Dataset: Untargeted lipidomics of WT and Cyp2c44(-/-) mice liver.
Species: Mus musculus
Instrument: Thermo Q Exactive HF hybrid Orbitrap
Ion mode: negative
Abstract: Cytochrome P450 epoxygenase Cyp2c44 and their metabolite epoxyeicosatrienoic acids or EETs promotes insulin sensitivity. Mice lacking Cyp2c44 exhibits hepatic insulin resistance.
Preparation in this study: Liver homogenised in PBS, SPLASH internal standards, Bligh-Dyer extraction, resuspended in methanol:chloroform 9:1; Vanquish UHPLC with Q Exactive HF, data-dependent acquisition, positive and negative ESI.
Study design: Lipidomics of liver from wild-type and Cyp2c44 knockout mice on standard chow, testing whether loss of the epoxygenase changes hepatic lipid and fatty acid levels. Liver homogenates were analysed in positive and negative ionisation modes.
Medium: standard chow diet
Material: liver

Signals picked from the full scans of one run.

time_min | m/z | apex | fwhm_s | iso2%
2.03 | 515.323 | 2.2e5 | 8 | -
2.03 | 485.329 | 2.2e5 | 5 | -
2.03 | 511.291 | 2.2e5 | 6 | -
2.03 | 483.260 | 2.1e5 | 22 | -
2.03 | 497.277 | 2.1e5 | 16 | -
2.03 | 433.164 | 2.1e5 | 7 | -
2.03 | 531.317 | 2.0e5 | 18 | -
2.03 | 299.224 | 2.0e5 | 5 | -
2.03 | 529.193 | 2.0e5 | 12 | -
2.03 | 587.345 | 2.0e5 | 6 | -
2.03 | 409.149 | 1.9e5 | 6 | -
2.03 | 459.298 | 1.9e5 | 7 | -
2.03 | 455.155 | 1.8e5 | 13 | -
2.03 | 633.349 | 1.8e5 | 18 | -
2.03 | 571.312 | 1.8e5 | 17 | -
2.03 | 575.344 | 1.8e5 | 8 | -
2.03 | 377.138 | 1.7e5 | 13 | -
2.03 | 423.239 | 1.7e5 | 7 | -
2.03 | 519.317 | 1.7e5 | 22 | -
2.03 | 511.254 | 1.7e5 | 18 | -
2.03 | 449.160 | 1.7e5 | 4 | -
2.03 | 479.214 | 1.7e5 | 11 | -
2.03 | 499.292 | 1.7e5 | 8 | -
2.03 | 227.166 | 1.6e5 | 5 | -
2.03 | 460.183 | 1.6e5 | 12 | -
2.03 | 409.261 | 1.6e5 | 5 | -
2.03 | 404.157 | 1.5e5 | 11 | -
2.03 | 439.159 | 1.5e5 | 7 | -
2.03 | 449.196 | 1.5e5 | 16 | -
2.03 | 460.256 | 1.3e5 | 5 | -
2.03 | 211.135 | 1.3e5 | 53 | -
2.03 | 665.376 | 1.0e5 | 7 | -
2.05 | 407.170 | 2.4e5 | 5 | -
2.05 | 265.147 | 1.6e5 | 12 | -
2.07 | 223.135 | 7.5e5 | 20 | -
2.09 | 206.973 | 1.2e5 | 38 | -
2.14 | 217.866 | 1.5e5 | 14 | -
2.14 | 267.849 | 1.4e5 | 13 | -
2.14 | 289.950 | 1.1e5 | 16 | -
2.16 | 215.869 | 2.6e5 | 14 | -
2.16 | 265.852 | 2.0e5 | 13 | -
2.16 | 221.843 | 2.0e5 | 14 | -
2.16 | 209.834 | 1.9e5 | 11 | -
2.18 | 259.817 | 6.5e5 | 14 | -
2.18 | 205.840 | 5.9e5 | 11 | -
2.18 | 207.837 | 5.4e5 | 13 | -
2.18 | 219.846 | 3.1e5 | 13 | -
2.18 | 258.819 | 1.3e5 | 11 | -
2.18 | 253.828 | 1.2e5 | 11 | -
2.20 | 256.823 | 1.4e5 | 14 | -
2.26 | 453.287 | 1.9e5 | 7 | -
2.30 | 207.140 | 3.0e5 | 18 | -
2.30 | 377.174 | 1.2e5 | 14 | -
2.32 | 498.932 | 1.6e5 | 8 | -
2.34 | 301.131 | 3.2e5 | 16 | -
2.39 | 655.149 | 1.4e5 | 11 | -
2.45 | 341.234 | 8.2e5 | 18 | -
2.45 | 367.250 | 2.3e5 | 21 | -
2.51 | 433.164 | 1.5e5 | 13 | 29
2.53 | 431.185 | 4.3e5 | 11 | -
2.53 | 443.193 | 3.7e5 | 11 | -
2.53 | 557.170 | 2.7e5 | 10 | -
2.53 | 460.184 | 1.9e5 | 11 | -
2.55 | 353.162 | 1.7e5 | 14 | -
2.55 | 421.224 | 1.6e5 | 20 | -
2.55 | 511.181 | 1.1e5 | 10 | -
2.57 | 271.075 | 3.3e5 | 15 | 32
2.57 | 249.150 | 2.0e5 | 12 | -
2.59 | 343.214 | 3.3e5 | 25 | -
2.59 | 400.120 | 2.6e5 | 11 | -
2.59 | 385.152 | 1.6e5 | 11 | -
2.61 | 255.197 | 6.2e5 | 12 | -
2.61 | 449.195 | 1.8e5 | 21 | 32
2.61 | 355.123 | 1.7e5 | 10 | -
2.61 | 476.215 | 1.7e5 | 11 | -
2.63 | 459.225 | 7.0e5 | 12 | -
2.65 | 291.197 | 2.3e5 | 17 | -
2.65 | 517.318 | 1.3e5 | 14 | -
2.72 | 413.183 | 8.6e5 | 10 | -
2.72 | 355.250 | 2.3e5 | 21 | -
2.72 | 403.153 | 1.8e5 | 9 | 29
2.72 | 481.170 | 1.6e5 | 10 | -
2.74 | 359.224 | 5.3e5 | 26 | -
2.74 | 441.130 | 2.5e5 | 10 | 25
2.74 | 324.201 | 1.6e5 | 10 | -
2.74 | 363.114 | 1.3e5 | 10 | -
2.76 | 373.143 | 7.1e5 | 10 | 32
2.76 | 303.198 | 2.2e5 | 21 | -
2.76 | 273.090 | 1.5e5 | 9 | -
2.76 | 475.233 | 1.1e5 | 12 | -
2.78 | 337.240 | 6.5e5 | 12 | -
2.78 | 391.214 | 2.4e5 | 14 | -
2.78 | 287.166 | 1.3e5 | 16 | -
2.82 | 265.148 | 7.3e5 | 11 | 5
2.82 | 425.144 | 1.5e5 | 11 | -
2.82 | 373.203 | 1.3e5 | 25 | -
2.88 | 323.224 | 3.2e5 | 15 | -
2.90 | 257.049 | 1.6e5 | 9 | -
2.90 | 357.209 | 1.2e5 | 10 | -
2.92 | 279.198 | 1.3e5 | 13 | -
